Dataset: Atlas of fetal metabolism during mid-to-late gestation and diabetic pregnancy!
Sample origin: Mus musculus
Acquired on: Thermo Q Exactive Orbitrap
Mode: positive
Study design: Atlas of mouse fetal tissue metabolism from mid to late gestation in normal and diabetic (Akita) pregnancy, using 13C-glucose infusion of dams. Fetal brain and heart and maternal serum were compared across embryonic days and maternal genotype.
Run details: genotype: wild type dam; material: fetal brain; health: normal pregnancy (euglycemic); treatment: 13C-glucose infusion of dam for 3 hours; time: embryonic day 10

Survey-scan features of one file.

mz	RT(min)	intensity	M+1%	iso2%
102.1280	7.35	7.6e4	-	-
212.1747	7.35	7.0e4	-	-
126.0126	7.35	6.8e4	-	-
126.0415	7.35	5.3e4	-	-
93.0890	7.35	5.2e4	-	-
91.0523	7.35	4.6e4	-	-
775.0720	7.35	3.2e4	-	-
72.0557	7.40	1.1e5	-	-
393.0767	7.40	1.0e5	-	-
378.0459	7.40	6.4e4	-	-
751.0928	7.40	5.6e4	-	-
225.1230	7.40	5.5e4	-	-
84.0448	7.45	2.1e5	-	-
129.0658	7.45	2.0e5	-	-
518.0913	7.45	1.1e5	-	-
217.1292	7.45	1.1e5	-	-
156.1272	7.45	8.4e4	-	-
351.0799	7.45	6.6e4	-	-
237.0370	7.45	4.2e4	-	-
147.0518	7.50	1.7e5	-	-
485.0700	7.50	1.4e5	-	-
126.0608	7.50	1.2e5	-	-
789.1287	7.50	1.2e5	37	-
272.0904	7.50	7.1e4	-	-
559.1572	7.50	6.0e4	-	-
189.1230	7.50	5.6e4	-	-
198.0758	7.50	5.4e4	-	-
130.0888	7.50	5.2e4	-	-
914.1432	7.50	5.2e4	-	-
219.1739	7.50	4.5e4	-	-
154.0440	7.50	4.1e4	-	-
110.0398	7.50	3.1e4	-	-
667.1242	7.55	1.8e5	50	-
101.0713	7.55	1.7e5	-	-
156.0551	7.55	1.5e5	-	-
126.0273	7.55	1.5e5	-	-
669.1314	7.55	1.3e5	36	-
212.0138	7.55	1.3e5	-	-
171.0763	7.55	1.1e5	-	-
522.1192	7.55	9.7e4	-	-
610.0842	7.55	8.5e4	-	-
335.0695	7.55	7.9e4	-	-
73.7901	7.55	7.5e4	-	-
92.0169	7.55	6.1e4	-	-
735.0983	7.55	6.1e4	-	-
542.0677	7.55	5.6e4	-	-
87.0558	7.55	4.6e4	-	-
204.0864	7.55	4.4e4	-	-
647.1337	7.55	4.3e4	-	-
391.2833	7.55	4.1e4	-	-
353.0865	7.55	4.1e4	-	-
367.1494	7.55	4.0e4	-	-
147.1009	7.60	2.2e5	-	-
123.0554	7.60	2.1e5	-	-
147.0841	7.60	1.6e5	-	-
156.0248	7.60	1.2e5	-	-
258.0752	7.60	1.2e5	-	-
144.9820	7.60	9.1e4	-	-
321.1142	7.60	8.3e4	-	-
156.0696	7.60	6.9e4	-	-
508.1041	7.60	6.3e4	-	-
119.0897	7.60	5.8e4	-	-
302.1454	7.60	5.7e4	-	-
133.0200	7.60	4.6e4	-	-
633.1169	7.60	4.1e4	-	-
132.1015	7.60	4.0e4	-	-
192.0500	7.60	3.9e4	-	-
125.0710	7.60	3.7e4	-	-
131.0471	7.60	3.4e4	-	-
256.2631	7.60	2.6e4	-	-
190.1183	7.66	2.0e5	-	-
473.1189	7.66	1.9e5	19	-
146.0922	7.66	1.5e5	-	-
147.0878	7.66	1.4e5	-	-
156.0975	7.66	1.3e5	-	-
156.1295	7.66	1.0e5	-	-
116.0344	7.66	6.3e4	-	-
313.1750	7.66	3.8e4	-	-
344.1477	7.66	3.7e4	-	-
112.0507	7.66	3.6e4	-	-
156.0501	7.66	3.2e4	-	-
157.0738	7.71	1.6e5	-	-
220.0812	7.71	1.1e5	-	-
169.0580	7.71	9.9e4	-	-
161.1280	7.71	6.7e4	-	-
204.1339	7.71	4.8e4	-	-
245.1128	7.71	4.6e4	-	-
683.1334	7.71	4.5e4	-	-
323.1444	7.71	4.2e4	-	-
550.1594	7.71	3.6e4	-	-
82.0524	7.71	2.1e4	-	-
433.1050	7.76	1.3e5	-	-
152.0731	7.76	1.3e5	-	-
219.0971	7.76	1.2e5	-	-
155.0424	7.76	1.2e5	-	-
266.1228	7.76	4.4e4	-	-
87.0445	7.81	1.7e5	-	-
86.0605	7.81	1.6e5	-	-
212.1290	7.81	1.4e5	-	-
519.1780	7.81	1.2e5	-	-
234.0766	7.81	8.6e4	-	-
273.0745	7.81	8.0e4	-	-
301.1422	7.81	7.3e4	-	-
107.0809	7.81	7.1e4	-	-
233.0763	7.81	6.7e4	-	-
156.0812	7.81	5.3e4	-	-
222.1072	7.81	3.6e4	-	-
359.1473	7.87	1.3e5	-	-
616.1725	7.87	1.1e5	-	-
212.1312	7.87	7.0e4	-	-
293.0920	7.87	7.0e4	-	-
360.1497	7.87	6.7e4	-	-
331.0687	7.92	1.2e5	-	-
513.1384	7.92	1.2e5	-	-
289.0776	7.92	1.1e5	-	-
315.1422	7.92	8.8e4	-	-
290.0806	7.92	8.4e4	-	-
146.1652	7.92	6.8e4	-	-
309.1286	7.92	6.3e4	-	-
109.0602	7.92	6.1e4	-	-
108.0568	7.92	5.7e4	-	-
291.0843	7.92	5.5e4	-	-
107.0535	7.96	1.3e5	-	-
263.0541	7.96	1.1e5	-	-
159.1124	7.96	7.0e4	-	-
104.0620	7.96	6.1e4	-	-
163.1326	7.96	5.2e4	-	-
134.0443	8.01	1.5e5	-	-
149.0574	8.01	1.2e5	-	-
339.1074	8.01	1.1e5	-	-
203.1140	8.01	9.4e4	-	-
91.7838	8.01	9.2e4	-	-
156.0416	8.01	9.1e4	-	-
150.1154	8.01	9.1e4	-	-
149.0153	8.01	7.7e4	-	-
80.9731	8.01	6.9e4	-	-
421.1106	8.01	6.9e4	-	-
473.1367	8.01	4.3e4	-	-
168.0435	8.06	2.1e5	-	-
578.2260	8.06	2.0e5	-	-
102.0553	8.06	1.9e5	-	-
353.1077	8.06	1.9e5	36	-
86.0962	8.06	1.4e5	-	-
151.0672	8.06	7.4e4	-	-
377.1498	8.06	6.2e4	-	-
98.9819	8.06	5.9e4	-	-
148.0848	8.06	5.7e4	-	-
78.0466	8.06	5.5e4	-	-
104.1060	8.06	4.8e4	-	-
148.0138	8.11	1.8e5	-	-
246.0791	8.11	1.2e5	-	-
164.0736	8.11	1.1e5	-	-
355.1142	8.11	8.5e4	-	-
149.1114	8.11	6.5e4	-	-
297.5877	8.17	1.5e5	-	-
404.1607	8.17	1.4e5	-	-
351.1094	8.17	6.5e4	-	-
359.1682	8.17	6.0e4	-	-
222.0288	8.22	2.1e5	-	-
158.0445	8.22	2.1e5	-	-
367.1257	8.22	1.9e5	-	-
402.1539	8.22	1.9e5	42	-
263.0493	8.22	1.3e5	-	-
159.0762	8.22	1.1e5	-	-
381.1027	8.22	9.6e4	-	-
301.1265	8.22	9.1e4	-	-
148.1096	8.22	9.1e4	-	-
162.0217	8.22	9.0e4	-	-
345.1420	8.22	8.7e4	-	-
120.0657	8.22	7.5e4	-	-
162.0994	8.22	7.3e4	-	-
88.0398	8.22	5.4e4	-	-
417.1418	8.22	5.4e4	-	-
146.9802	8.22	4.8e4	-	-
373.1632	8.27	1.8e5	-	-
428.1781	8.27	1.5e5	-	-
212.1307	8.27	8.7e4	-	-
116.0344	8.27	6.3e4	-	-
284.0322	8.27	4.6e4	-	-
111.0555	8.27	3.5e4	-	-
110.0715	8.33	2.1e5	-	-
137.0547	8.33	1.2e5	-	-
162.0537	8.33	6.4e4	-	-
164.0916	8.33	3.9e4	-	-
361.1539	8.33	3.8e4	-	-
456.2003	8.33	3.2e4	-	-
134.0862	8.33	2.3e4	-	-
340.0271	8.38	8.5e4	-	-
176.0309	8.38	7.9e4	-	-
417.0904	8.38	7.9e4	-	-
156.1285	8.38	7.1e4	-	-
157.0739	8.38	6.7e4	-	-
186.1602	8.38	6.5e4	-	-
156.0551	8.38	6.2e4	-	-
360.1495	8.38	6.1e4	-	-
282.1179	8.38	5.5e4	-	-
156.0264	8.38	5.5e4	-	-
302.0632	8.38	4.5e4	-	-
365.1052	8.38	4.0e4	-	-
156.0997	8.38	3.4e4	-	-
422.2041	8.38	2.1e4	-	-
118.0722	8.38	1.1e4	-	-
431.0721	8.43	9.6e4	-	-
306.0751	8.43	5.9e4	-	-
230.1397	8.43	5.6e4	-	-
257.1526	8.43	5.5e4	-	-
356.0865	8.43	5.3e4	-	-
164.0553	8.43	5.1e4	-	-
616.1760	8.43	3.7e4	-	-
384.0559	8.43	3.6e4	-	-
262.1628	8.43	2.6e4	-	-
312.0016	8.43	2.5e4	-	-
207.1240	8.43	1.7e4	-	-
205.0817	8.48	2.0e5	12	-
212.1249	8.48	2.0e5	-	-
212.1763	8.48	1.9e5	-	-
264.0472	8.48	1.0e5	-	-
606.1439	8.48	7.4e4	-	-
373.1111	8.48	5.9e4	-	-
172.0718	8.48	5.4e4	-	-
264.0543	8.48	4.9e4	-	-
455.0750	8.48	4.4e4	-	-
359.0955	8.48	4.3e4	-	-
187.0187	8.48	3.8e4	-	-
208.1907	8.48	3.2e4	-	-
262.0039	8.48	2.7e4	-	-
191.1105	8.48	2.3e4	-	-
168.0688	8.48	2.2e4	-	-
134.0812	8.48	1.7e4	-	-
415.2104	8.48	1.3e4	-	-
445.0601	8.54	2.0e5	-	-
212.0603	8.54	1.9e5	7	-
211.9624	8.54	1.9e5	-	-
212.0089	8.54	1.9e5	-	-
212.0841	8.54	1.8e5	-	-
656.0962	8.54	1.1e5	-	-
216.0141	8.54	1.0e5	-	-
212.1044	8.54	1.0e5	-	-
213.0939	8.54	8.9e4	-	-
212.0808	8.54	8.5e4	-	-
519.1258	8.54	7.7e4	-	-
215.0939	8.54	7.5e4	-	-
212.0736	8.54	6.7e4	-	-
325.0425	8.54	5.3e4	-	-
227.2227	8.54	4.6e4	-	-
212.1357	8.54	4.3e4	-	-
313.1750	8.54	3.6e4	-	-
423.1820	8.54	2.3e4	-	-
156.1024	8.54	2.2e4	-	-
248.1695	8.54	2.0e4	-	-
70.4566	8.54	2.0e4	-	-
210.0607	8.54	1.8e4	-	-
204.1229	8.54	1.8e4	-	-
291.0162	8.54	1.8e4	-	-
237.9959	8.54	1.7e4	-	-
173.0807	8.54	1.6e4	-	-
165.1133	8.54	1.5e4	-	-
117.0660	8.54	1.5e4	-	-
139.0501	8.54	1.4e4	-	-
213.0399	8.59	2.1e5	-	-
204.0865	8.59	2.0e5	8	12
819.1233	8.59	1.6e5	35	26
168.0289	8.59	1.5e5	-	-
214.0986	8.59	1.4e5	-	-
611.0976	8.59	1.1e5	62	-
483.0448	8.59	1.1e5	-	-
315.1058	8.59	9.4e4	-	-
614.1080	8.59	8.8e4	37	33
613.1043	8.59	7.0e4	-	-
639.0712	8.59	6.0e4	-	-
195.0163	8.59	6.0e4	-	-
628.1244	8.59	5.0e4	65	63
631.1348	8.59	4.4e4	-	-
260.0528	8.59	3.9e4	-	-
249.9985	8.59	3.4e4	-	-
382.1476	8.59	3.4e4	-	-
841.1043	8.59	3.2e4	-	-
431.0462	8.59	3.2e4	-	-
248.0760	8.59	2.9e4	-	-
433.0527	8.59	2.8e4	-	-
275.0384	8.59	2.7e4	-	-
255.0640	8.59	2.4e4	-	-
176.0664	8.59	2.3e4	-	-
634.1651	8.59	2.2e4	-	-
210.1066	8.59	2.2e4	-	-
442.1844	8.59	2.0e4	-	-
246.1332	8.59	2.0e4	-	-
175.0824	8.59	1.7e4	-	-
317.0642	8.59	1.7e4	-	-
432.0493	8.59	1.6e4	-	-
143.0394	8.59	1.5e4	-	-
617.1791	8.59	1.4e4	-	-
118.0886	8.59	1.3e4	-	-
212.1283	8.65	1.8e5	-	-
212.0865	8.65	1.5e5	-	-
191.0660	8.65	1.4e5	-	-
212.0533	8.65	9.9e4	-	-
212.1792	8.65	9.0e4	-	-
146.0269	8.65	6.8e4	-	-
630.0700	8.65	4.3e4	-	-
615.1532	8.65	4.0e4	-	-
257.0416	8.65	3.5e4	-	-
180.0865	8.65	2.3e4	-	-
138.0548	8.65	2.0e4	-	-
348.0694	8.65	1.6e4	-	-
168.1229	8.65	1.4e4	-	-
89.0714	8.65	1.2e4	-	-
169.0242	8.65	1.1e4	-	-
235.0921	8.70	2.1e5	12	-
564.0968	8.70	1.3e5	-	-
519.1780	8.70	3.8e4	-	-
214.0140	8.70	3.0e4	-	-
171.0875	8.70	2.2e4	-	-
300.0377	8.70	1.9e4	-	-
262.0686	8.70	1.9e4	-	-
342.2017	8.70	1.7e4	-	-
347.1664	8.70	1.6e4	-	-
375.0432	8.75	1.1e5	-	-
749.1063	8.75	5.1e4	-	-
413.0281	8.75	4.7e4	-	-
309.1651	8.75	2.8e4	-	-
142.0197	8.75	2.8e4	-	-
212.1113	8.75	2.6e4	-	-
382.1998	8.75	2.5e4	-	-
316.1612	8.75	2.3e4	-	-
394.1885	8.75	1.0e4	-	-
117.1024	8.75	1.0e4	-	-
325.0918	8.80	1.8e5	-	-
494.0803	8.80	1.6e5	-	-
220.0033	8.80	1.1e5	-	-
250.0504	8.80	8.3e4	-	-
142.0446	8.80	7.0e4	-	-
156.0978	8.80	5.8e4	-	-
343.0116	8.80	5.8e4	-	-
142.0711	8.80	5.7e4	-	-
158.0810	8.80	4.7e4	-	-
232.1400	8.80	4.4e4	-	-
327.0080	8.80	4.2e4	-	-
156.0833	8.80	3.6e4	-	-
156.0568	8.80	3.5e4	-	-
185.9900	8.80	2.9e4	-	-
569.0544	8.80	2.8e4	-	-
246.0486	8.80	2.7e4	-	-
205.0221	8.80	2.4e4	-	-
241.0485	8.80	2.3e4	-	-
261.1197	8.80	1.6e4	-	-
243.1369	8.80	1.6e4	-	-
245.0893	8.80	1.3e4	-	-
224.1280	8.80	1.3e4	-	-
262.1028	8.86	1.9e5	13	-
305.0267	8.86	1.8e5	-	-
276.1549	8.86	1.7e5	-	-
268.1022	8.86	1.1e5	-	-
212.0638	8.86	1.0e5	-	-
205.0348	8.86	4.6e4	-	-
179.9821	8.86	2.8e4	-	-
382.1335	8.86	2.8e4	-	-
143.0234	8.86	1.9e4	-	-
151.1116	8.86	1.5e4	-	-
332.1847	8.86	1.4e4	-	-
213.1322	8.86	1.4e4	-	-
223.0960	8.86	1.3e4	-	-
118.1003	8.86	1.1e4	-	-
282.2210	8.86	1.0e4	-	-
308.1495	8.86	9.8e3	-	-
188.0916	8.86	9.7e3	-	-
122.0813	8.91	6.8e4	-	-
141.9806	8.91	6.8e4	-	-
142.0069	8.91	6.3e4	-	-
221.0766	8.91	5.6e4	-	-
310.0963	8.91	3.5e4	-	-
142.0217	8.91	2.9e4	-	-
349.0541	8.91	1.8e4	-	-
166.0973	8.91	1.5e4	-	-
142.0337	8.91	1.4e4	-	-
118.0521	8.91	1.1e4	-	-
338.0757	8.97	1.6e5	11	-
502.9436	8.97	6.8e4	-	-
261.9847	8.97	5.2e4	-	-
457.9250	8.97	4.4e4	-	-
142.0205	8.97	4.1e4	-	-
228.1227	8.97	3.6e4	-	-
359.9613	8.97	3.0e4	-	-
142.0862	8.97	2.3e4	-	-
457.9389	8.97	2.0e4	-	-
220.0812	8.97	1.7e4	-	-
223.0745	8.97	1.7e4	-	-
202.1072	8.97	1.0e4	-	-
118.0732	8.97	8.3e3	-	-
335.0730	9.02	1.1e5	-	-
136.0617	9.02	8.0e4	-	-
324.0585	9.02	5.8e4	-	-
481.8837	9.02	5.5e4	-	-
184.0241	9.02	5.5e4	-	-
141.9823	9.02	5.3e4	-	-
557.8783	9.02	4.5e4	-	-
240.0028	9.02	4.2e4	-	-
257.1492	9.02	2.7e4	-	-
248.0871	9.02	2.6e4	-	-
492.0070	9.02	2.2e4	-	-
